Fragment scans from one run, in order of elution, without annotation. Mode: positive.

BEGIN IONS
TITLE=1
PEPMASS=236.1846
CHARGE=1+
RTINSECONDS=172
58.0655 6
86.0965 100
87.0998 55
236.1839 37
END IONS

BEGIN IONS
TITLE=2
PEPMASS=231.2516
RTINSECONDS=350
57.0702 17
58.0736 7
59.9405 6
86.0966 7
114.0278 6
157.0503 11
231.2517 100
END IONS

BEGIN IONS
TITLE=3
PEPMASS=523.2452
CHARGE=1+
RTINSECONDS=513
57.0699 15
58.0654 10
71.0855 4
87.9427 5
161.7972 6
195.8974 5
227.9517 6
270.3141 6
515.2552 6
523.2443 100
END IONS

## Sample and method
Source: Mus musculus
Mass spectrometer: Q Exactive
Material: feces
Strain: C57BL/6J
Method: Q Exactive
Project: Hyperglycemic Gut Antibiotic Resilience
